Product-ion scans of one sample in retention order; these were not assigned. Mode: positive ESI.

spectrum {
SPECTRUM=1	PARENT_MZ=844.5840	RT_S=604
mz  Abundance
563.377  5
621.419  6
841.917  5
844.583  1000
}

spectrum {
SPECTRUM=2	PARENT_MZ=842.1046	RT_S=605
mz  Abundance
99.081  218
117.091  469
157.104  461
175.132  534
186.124  515
215.144  330
233.174  317
244.165  199
331.210  240
389.250  728
447.293  918
505.334  991
506.340  202
563.375  903
564.378  285
621.417  1000
622.419  246
679.458  823
680.458  344
737.503  681
738.503  249
795.540  452
796.552  217
838.240  404
838.573  545
838.906  198
839.569  369
842.111  219
}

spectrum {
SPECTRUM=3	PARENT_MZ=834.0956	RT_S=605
mz  Abundance
99.081  60
115.075  59
117.090  178
157.104  72
157.123  87
175.132  170
186.124  91
233.176  61
313.197  73
331.207  53
389.250  162
447.291  242
505.333  158
563.379  171
621.418  170
622.419  63
679.461  196
680.465  66
737.503  132
738.510  64
795.545  123
796.545  58
830.061  547
830.563  1000
831.066  491
831.563  197
832.059  52
832.564  99
}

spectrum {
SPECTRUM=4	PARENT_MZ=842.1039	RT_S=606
mz  Abundance
117.090  613
157.105  338
157.123  310
175.132  572
186.124  433
215.145  342
226.951  279
233.173  438
389.249  671
447.294  969
505.334  1000
506.344  254
563.377  904
564.380  330
621.417  847
622.422  311
679.459  955
680.465  334
737.498  916
738.508  418
795.544  523
838.241  677
838.567  643
838.900  258
839.570  692
840.579  320
}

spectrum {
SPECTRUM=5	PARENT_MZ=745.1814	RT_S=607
mz  Abundance
117.092  8
186.121  5
380.246  6
409.266  13
409.767  6
438.290  11
438.789  8
447.288  8
467.310  16
496.328  9
525.350  6
554.375  6
621.418  5
679.466  6
725.497  12
725.730  7
726.162  7
729.488  6
737.501  8
741.587  12
742.519  13
742.587  10
742.999  10
743.509  19
743.547  17
745.181  1000
}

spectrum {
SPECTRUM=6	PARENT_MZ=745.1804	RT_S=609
mz  Abundance
117.091  8
175.132  8
389.247  6
409.268  13
409.773  8
438.289  13
438.792  8
447.292  7
467.308  8
467.809  7
496.330  9
496.829  7
505.334  6
554.372  9
554.874  7
563.379  7
679.464  9
725.500  8
725.838  7
737.489  8
741.531  7
741.585  14
742.513  9
742.592  7
743.020  9
743.507  17
743.558  20
745.181  1000
}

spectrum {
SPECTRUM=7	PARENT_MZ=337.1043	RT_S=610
mz  Abundance
135.002  17
306.081  19
321.098  29
335.183  139
337.104  1000
}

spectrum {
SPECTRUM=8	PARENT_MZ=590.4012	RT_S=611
mz  Abundance
389.243  5
447.294  7
505.340  7
587.426  7
587.547  15
588.400  12
588.552  12
590.401  1000
}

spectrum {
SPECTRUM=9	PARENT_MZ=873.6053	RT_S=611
mz  Abundance
447.295  9
505.336  8
563.376  8
621.417  7
679.463  9
737.502  5
844.583  11
845.089  9
871.598  9
871.928  8
873.604  1000
}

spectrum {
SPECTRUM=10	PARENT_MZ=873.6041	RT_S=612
mz  Abundance
186.123  5
505.334  7
563.373  7
621.417  5
679.459  5
737.502  6
871.929  6
873.604  1000
}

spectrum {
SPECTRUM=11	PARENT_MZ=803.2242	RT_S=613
mz  Abundance
175.132  10
226.950  12
380.244  8
409.265  17
438.284  14
467.305  16
467.811  9
496.329  19
496.826  13
525.360  11
554.373  12
612.417  10
737.498  10
744.844  17
745.179  28
745.519  31
784.270  18
784.531  10
795.551  8
799.529  22
799.608  11
800.031  10
800.538  32
800.609  9
801.057  13
801.541  31
801.598  16
803.223  1000
}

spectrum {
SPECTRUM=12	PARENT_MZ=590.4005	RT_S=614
mz  Abundance
389.250  5
505.334  5
590.400  1000
}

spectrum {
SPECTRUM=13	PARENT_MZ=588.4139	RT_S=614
mz  Abundance
117.091  464
175.133  293
380.244  389
389.253  1000
438.290  328
447.294  577
448.294  359
467.309  461
505.335  667
506.335  322
563.376  724
585.416  575
}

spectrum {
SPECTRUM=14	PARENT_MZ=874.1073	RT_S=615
mz  Abundance
447.293  6
505.334  6
563.378  7
621.417  7
679.462  8
872.598  28
874.107  1000
}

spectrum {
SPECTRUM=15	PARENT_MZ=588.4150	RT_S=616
mz  Abundance
117.090  299
313.197  229
331.211  370
380.244  278
389.251  753
438.289  410
447.294  1000
467.311  322
496.332  227
505.338  596
563.379  743
}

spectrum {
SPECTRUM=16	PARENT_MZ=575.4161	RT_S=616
mz  Abundance
99.081  20
108.088  33
115.073  24
117.091  27
137.106  17
175.132  21
233.175  21
261.109  69
265.139  54
337.104  106
338.107  29
365.136  57
366.135  29
412.360  24
447.290  27
505.339  22
563.376  27
572.062  26
572.410  19
572.462  33
573.174  35
573.345  44
573.406  149
573.520  26
573.849  18
575.415  1000
}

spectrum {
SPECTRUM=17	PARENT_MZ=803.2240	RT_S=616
mz  Abundance
226.951  14
409.269  10
409.769  9
438.282  13
438.788  10
467.301  10
496.335  12
496.839  13
525.349  9
525.856  10
554.375  9
583.392  11
737.500  9
744.851  30
745.180  48
745.518  28
745.856  12
746.176  9
784.281  14
784.533  13
784.777  22
785.028  9
799.539  27
800.544  11
801.055  11
801.552  35
801.602  50
803.223  1000
}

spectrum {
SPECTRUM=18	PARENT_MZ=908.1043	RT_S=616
mz  Abundance
226.952  16
872.590  13
873.097  18
873.471  18
873.605  1000
874.106  832
874.385  11
874.465  11
874.608  440
875.108  172
875.613  56
876.121  21
}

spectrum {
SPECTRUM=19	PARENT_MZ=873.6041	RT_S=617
mz  Abundance
117.091  5
447.293  5
505.332  5
563.375  6
621.419  7
679.458  6
737.505  5
873.604  1000
}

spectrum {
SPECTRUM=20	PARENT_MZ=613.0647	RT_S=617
mz  Abundance
216.921  15
226.950  13
308.292  21
317.173  99
318.174  16
411.358  15
589.729  18
589.979  25
590.067  878
590.301  19
590.402  1000
590.736  485
591.068  240
591.400  82
591.727  20
609.425  38
609.502  30
609.699  17
609.749  111
610.079  80
610.350  16
610.423  48
610.510  63
610.574  13
610.929  19
611.399  21
611.481  65
}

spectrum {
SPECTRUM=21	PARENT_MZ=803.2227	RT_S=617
mz  Abundance
226.951  12
380.243  9
409.269  11
438.292  11
438.794  10
467.310  9
467.815  11
496.829  9
505.334  10
612.412  12
732.513  12
744.846  36
745.177  26
745.512  31
745.858  24
779.197  9
784.016  16
784.283  13
784.523  19
785.029  11
787.773  11
795.544  12
799.533  23
799.623  13
800.543  14
801.547  48
801.611  66
803.223  1000
}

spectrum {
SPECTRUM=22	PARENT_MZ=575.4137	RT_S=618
mz  Abundance
81.031  18
108.085  20
117.093  42
137.109  34
216.921  23
261.106  73
261.146  172
262.144  21
265.140  20
337.104  85
365.136  22
366.138  18
412.359  30
417.333  21
447.292  27
505.339  20
563.379  25
572.041  18
572.410  21
572.498  24
572.557  20
573.169  21
573.356  66
573.405  156
573.445  131
573.576  20
573.844  24
575.413  1000
}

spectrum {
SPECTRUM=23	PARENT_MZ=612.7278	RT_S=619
mz  Abundance
216.921  21
226.954  23
307.308  31
308.297  23
317.170  216
318.173  28
323.251  21
411.365  30
589.392  22
589.501  22
590.067  947
590.402  1000
590.662  35
590.734  767
591.073  194
591.403  128
609.411  677
609.498  122
609.749  909
610.017  26
610.081  598
610.362  22
610.421  306
610.522  68
610.751  101
610.943  34
}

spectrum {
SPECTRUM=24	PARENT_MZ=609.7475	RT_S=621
mz  Abundance
226.949  18
253.213  13
255.232  18
307.264  15
309.280  31
337.099  20
563.375  22
589.988  15
590.065  292
590.400  209
590.732  107
591.063  34
606.454  48
606.549  19
607.404  22
607.449  43
607.489  49
607.914  49
608.163  76
609.748  1000
}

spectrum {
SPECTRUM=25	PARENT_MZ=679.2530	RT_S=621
mz  Abundance
128.031  18
226.952  18
337.103  453
338.108  71
339.117  17
348.254  18
365.136  935
366.140  216
367.137  39
392.250  14
435.282  71
436.285  19
590.476  77
591.480  23
659.449  18
659.501  16
659.691  24
659.944  21
660.187  16
660.491  17
675.496  15
676.498  38
676.786  18
676.996  12
677.128  21
677.336  12
677.508  1000
677.706  21
}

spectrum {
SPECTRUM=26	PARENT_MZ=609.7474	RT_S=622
mz  Abundance
117.091  8
253.219  14
389.251  8
409.269  7
447.290  8
590.001  8
590.066  77
590.403  76
590.740  33
591.065  10
591.399  8
606.458  22
607.392  11
607.462  21
607.530  19
607.909  22
608.168  47
609.748  1000
}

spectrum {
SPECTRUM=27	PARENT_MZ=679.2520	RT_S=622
mz  Abundance
128.031  21
337.103  439
338.107  127
348.252  11
365.052  12
365.136  1000
366.138  229
367.144  20
399.208  13
409.269  14
435.247  13
435.283  72
436.286  28
590.478  86
591.479  37
659.495  50
659.695  33
659.945  22
660.192  12
660.677  14
675.500  23
676.454  23
676.486  29
676.525  34
676.799  12
676.979  13
677.509  953
677.692  26
}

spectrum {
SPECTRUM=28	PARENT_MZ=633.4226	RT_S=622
mz  Abundance
90.977  55
158.963  175
222.130  23
226.950  358
281.242  29
307.261  34
317.177  37
345.185  29
365.133  43
389.250  23
590.071  57
590.392  52
608.746  57
609.075  49
609.416  472
609.748  332
610.081  172
610.416  114
630.446  88
630.553  45
630.611  48
630.942  27
631.454  234
631.575  46
631.802  35
631.871  24
633.424  1000
}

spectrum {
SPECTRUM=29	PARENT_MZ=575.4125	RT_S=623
mz  Abundance
261.146  770
262.147  76
263.157  25
289.179  24
317.211  25
337.106  137
338.106  46
365.134  24
572.441  25
572.912  17
573.166  27
573.299  17
573.449  565
573.844  25
573.905  40
575.411  1000
}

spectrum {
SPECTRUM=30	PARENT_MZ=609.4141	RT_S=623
mz  Abundance
447.291  10
563.380  6
590.065  12
590.399  13
590.738  6
606.456  13
607.476  10
607.530  10
609.413  1000
}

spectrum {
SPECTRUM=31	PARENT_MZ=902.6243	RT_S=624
mz  Abundance
117.090  5
175.134  5
389.252  9
447.297  7
505.328  7
563.377  5
621.421  7
679.466  9
737.508  6
873.606  28
874.106  17
874.606  8
899.581  6
900.107  5
900.942  11
902.626  1000
}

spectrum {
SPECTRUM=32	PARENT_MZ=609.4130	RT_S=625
mz  Abundance
608.164  6
608.742  44
609.073  33
609.272  8
609.413  903
609.586  7
609.748  1000
}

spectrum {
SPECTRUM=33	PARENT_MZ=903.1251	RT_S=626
mz  Abundance
447.290  6
505.335  8
563.378  9
621.418  7
679.463  6
873.603  9
874.106  10
900.944  8
901.281  11
901.616  47
903.126  1000
}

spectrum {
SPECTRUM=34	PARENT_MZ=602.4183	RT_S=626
mz  Abundance
117.090  180
186.122  162
233.175  197
313.198  197
315.156  1000
316.159  158
342.221  178
343.221  286
351.225  291
380.245  483
380.747  210
389.252  371
409.267  463
409.768  217
438.288  369
438.793  252
447.291  514
467.308  437
467.811  223
496.330  277
496.829  164
505.334  266
599.407  656
599.730  563
600.065  406
600.402  213
600.441  236
602.423  160
}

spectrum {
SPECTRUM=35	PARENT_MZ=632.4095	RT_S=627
mz  Abundance
90.977  13
158.963  40
226.950  130
287.150  14
307.260  16
317.175  23
321.326  27
345.197  21
362.925  14
595.858  12
608.739  18
609.079  29
609.297  16
609.414  946
609.626  22
609.748  1000
610.083  609
610.337  20
610.416  312
610.557  13
610.755  75
611.084  21
628.611  28
629.094  14
629.447  86
629.617  108
630.444  69
630.560  28
}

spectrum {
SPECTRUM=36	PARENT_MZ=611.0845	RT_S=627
mz  Abundance
608.742  26
609.075  30
609.413  1000
611.084  16
}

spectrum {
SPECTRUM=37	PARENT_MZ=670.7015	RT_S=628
mz  Abundance
129.986  42
158.965  83
226.949  85
265.959  95
325.201  44
343.181  40
343.219  149
383.221  41
401.230  73
495.321  46
599.464  347
600.465  216
601.465  56
652.203  60
667.453  181
667.506  117
667.550  138
667.782  112
667.953  70
668.112  102
668.394  46
668.468  133
668.954  116
670.698  1000
}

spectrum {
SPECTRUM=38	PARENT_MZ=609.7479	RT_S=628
mz  Abundance
447.294  6
609.748  1000
}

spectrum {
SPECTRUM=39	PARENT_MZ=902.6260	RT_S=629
mz  Abundance
117.091  6
175.132  5
186.124  6
447.294  5
563.377  5
621.421  6
902.625  1000
}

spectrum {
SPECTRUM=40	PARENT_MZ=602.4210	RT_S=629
mz  Abundance
117.090  562
175.132  499
313.199  406
315.156  839
331.208  448
343.221  600
351.224  464
371.240  468
380.247  665
380.747  434
389.249  930
409.266  975
409.771  428
438.288  936
438.792  390
447.293  1000
448.294  333
467.307  730
467.810  358
496.330  548
496.836  373
505.331  547
563.377  361
599.418  847
599.449  745
599.731  761
600.065  362
600.430  435
}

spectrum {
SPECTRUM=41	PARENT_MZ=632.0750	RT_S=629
mz  Abundance
90.979  20
158.963  52
209.116  21
226.951  118
317.173  100
318.176  32
321.323  34
322.328  25
337.103  21
347.188  21
353.272  21
608.754  32
609.080  27
609.411  816
609.748  1000
610.082  537
610.417  258
610.763  76
611.082  26
628.506  30
628.612  111
628.762  51
629.088  40
629.453  177
629.615  89
629.759  39
630.456  66
630.555  38
}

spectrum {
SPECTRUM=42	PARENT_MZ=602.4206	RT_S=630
mz  Abundance
117.090  377
175.133  271
186.125  248
313.198  347
315.158  306
319.188  272
321.237  267
331.209  290
343.224  428
351.225  481
371.240  413
380.246  582
389.250  710
409.268  1000
409.768  352
438.288  744
438.791  386
447.292  983
467.307  626
467.809  385
496.327  355
496.829  301
505.332  458
525.353  312
563.374  294
599.402  478
599.462  427
599.731  328
}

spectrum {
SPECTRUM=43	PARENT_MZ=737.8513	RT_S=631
mz  Abundance
117.092  455
157.103  310
186.124  310
233.176  301
380.247  559
389.247  293
409.266  651
409.762  393
438.291  1000
438.788  635
447.294  511
467.306  921
467.811  526
496.330  583
496.833  306
505.329  329
525.353  657
525.853  330
554.371  314
583.392  327
599.461  293
600.463  310
612.416  274
734.483  294
735.544  436
735.991  401
736.156  313
736.239  455
}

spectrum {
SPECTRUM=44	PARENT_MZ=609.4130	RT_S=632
mz  Abundance
447.291  6
609.413  1000
}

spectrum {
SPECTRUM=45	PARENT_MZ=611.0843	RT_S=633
mz  Abundance
609.076  11
609.413  1000
611.084  15
}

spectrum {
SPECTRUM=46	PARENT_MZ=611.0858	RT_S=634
mz  Abundance
609.414  1000
611.085  14
}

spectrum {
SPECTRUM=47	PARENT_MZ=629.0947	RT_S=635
mz  Abundance
158.963  10
209.114  12
307.264  13
308.288  13
315.159  20
316.173  13
317.107  20
317.173  832
318.175  144
319.181  22
321.326  27
343.218  13
344.257  20
345.240  20
438.291  9
609.414  153
609.748  144
610.084  57
610.416  33
610.760  9
625.502  142
626.383  8
626.506  120
626.690  11
627.455  61
627.503  63
629.096  1000
}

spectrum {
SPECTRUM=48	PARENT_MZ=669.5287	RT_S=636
mz  Abundance
158.962  46
226.951  56
333.166  28
343.222  36
361.233  17
365.129  25
383.221  19
599.461  87
600.467  40
628.766  25
629.369  33
629.426  19
630.374  19
666.459  20
666.559  41
666.614  28
666.686  42
666.941  16
667.443  109
667.518  72
667.542  81
667.693  21
667.772  38
667.974  17
669.527  1000
}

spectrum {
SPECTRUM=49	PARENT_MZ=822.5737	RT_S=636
mz  Abundance
186.125  14
389.251  9
409.267  19
466.310  8
467.308  11
496.332  10
525.350  14
525.854  8
554.374  8
554.878  12
609.407  11
609.746  11
612.418  8
641.437  8
669.471  10
685.508  19
758.529  13
759.540  12
802.893  24
803.211  15
803.558  21
810.056  10
820.055  8
820.554  20
820.788  11
821.044  21
822.569  1000
}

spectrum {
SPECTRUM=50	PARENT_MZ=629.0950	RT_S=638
mz  Abundance
317.171  48
318.177  8
389.252  5
438.285  5
609.411  18
609.747  14
610.083  9
625.502  18
626.434  6
626.504  27
627.455  12
627.506  8
629.095  1000
}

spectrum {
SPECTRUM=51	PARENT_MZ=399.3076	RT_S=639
mz  Abundance
129.987  17
396.457  133
397.294  21
397.457  77
399.308  1000
}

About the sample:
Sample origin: Homo sapiens
MS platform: impact
Material: Stool
Method: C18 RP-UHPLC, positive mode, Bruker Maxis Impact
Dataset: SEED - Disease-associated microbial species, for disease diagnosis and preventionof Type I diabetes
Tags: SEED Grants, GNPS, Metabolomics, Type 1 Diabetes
